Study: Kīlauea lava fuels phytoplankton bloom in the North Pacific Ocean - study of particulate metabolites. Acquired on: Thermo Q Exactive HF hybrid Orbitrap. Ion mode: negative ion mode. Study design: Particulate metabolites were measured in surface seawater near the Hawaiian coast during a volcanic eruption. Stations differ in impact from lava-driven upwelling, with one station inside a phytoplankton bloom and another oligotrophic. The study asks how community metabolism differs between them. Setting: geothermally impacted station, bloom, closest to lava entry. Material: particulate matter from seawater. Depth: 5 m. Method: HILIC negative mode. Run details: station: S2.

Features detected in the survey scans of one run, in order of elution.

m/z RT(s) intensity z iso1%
61.1145 663 9.5e4 - -
60.8692 663 9.5e4 - -
91.0581 664 1.6e5 - -
178.9448 664 9.0e4 - -
209.9416 664 5.7e4 - -
103.0390 664 5.0e4 - -
110.9334 665 2.0e5 - -
168.9245 665 1.1e5 - -
167.0124 665 5.6e4 - -
155.0584 666 3.0e5 - -
61.0011 666 2.5e5 - -
224.9186 666 9.0e4 - -
154.0614 666 8.1e4 - -
114.9007 666 6.2e4 - -
138.0187 666 5.5e4 - -
98.0236 666 4.4e4 - -
167.9281 666 4.1e4 - -
264.9433 666 3.5e4 - -
117.9277 666 3.1e4 - -
178.8147 667 2.8e5 - -
79.9562 667 1.3e5 - -
126.0022 667 1.1e5 - -
96.9534 667 9.9e4 - -
60.9738 667 8.3e4 - -
180.9420 667 6.2e4 - -
135.9818 667 4.9e4 - -
239.1403 667 4.9e4 - -
284.2684 667 4.5e4 - -
239.1131 667 4.0e4 - -
239.1070 667 3.2e4 - -
179.9455 667 2.9e4 - -
266.9318 667 2.5e4 - -
106.0399 668 3.4e5 - -
107.0352 668 2.1e5 - -
142.9164 668 1.9e5 - -
95.9750 668 1.4e5 - -
214.7829 668 4.6e4 - -
250.9629 668 3.8e4 - -
213.7838 668 3.6e4 - -
111.0189 668 3.1e4 - -
60.9831 669 3.3e5 - -
292.0728 669 1.0e5 - -
114.9352 670 2.9e5 - -
151.9504 670 1.4e5 - -
61.0274 670 9.8e4 - -
95.9566 670 9.5e4 - -
318.0963 670 5.5e4 - -
125.0098 670 5.0e4 - -
199.1699 670 4.3e4 - -
143.0705 670 3.7e4 - -
166.9273 671 2.5e5 - -
60.8694 671 2.3e5 - -
182.0314 671 1.7e5 - -
242.0800 671 1.3e5 - -
152.9704 671 4.2e4 - -
60.9830 671 3.6e5 - -
171.0058 671 1.1e5 - -
104.9852 671 6.1e4 - -
193.9729 671 4.3e4 - -
176.8167 672 1.7e5 - -
130.0274 672 7.0e4 - -
61.0083 673 5.9e4 - -
60.9756 673 5.8e4 - -
137.9396 673 4.5e4 - -
208.9406 674 1.3e5 - -
152.9259 674 7.2e4 - -
116.9275 675 2.8e5 - -
311.8977 675 4.5e4 - -
222.9298 675 4.3e4 - -
170.9366 677 7.6e4 - -
162.9760 677 4.5e4 - -
96.9837 677 3.5e4 - -
109.0397 678 8.2e4 - -
157.0001 679 4.0e4 - -
135.0059 680 6.1e4 - -
111.0189 680 4.8e4 - -
167.9281 680 3.7e4 - -
114.9352 681 2.8e5 - -
106.0399 681 2.7e5 - -
107.0353 681 1.0e5 - -
294.0231 681 9.2e4 - -
404.5596 681 7.5e4 - -
259.0415 682 7.8e4 - -
211.2817 682 3.8e4 - -
169.0974 682 3.7e4 - -
211.0375 683 1.3e5 - -
175.0606 683 1.2e5 - -
61.0169 683 1.1e5 - -
226.9157 683 6.0e4 - -
128.0342 683 5.7e4 - -
348.8813 683 5.2e4 - -
60.9827 684 3.5e5 - -
112.9981 684 7.0e4 - -
250.1453 684 3.6e4 - -
61.0268 686 1.0e5 - -
129.0547 686 5.6e4 - -
161.0448 686 4.5e4 - -
137.9396 686 4.4e4 - -
103.9978 686 4.0e4 - -
157.0150 686 2.4e5 - -
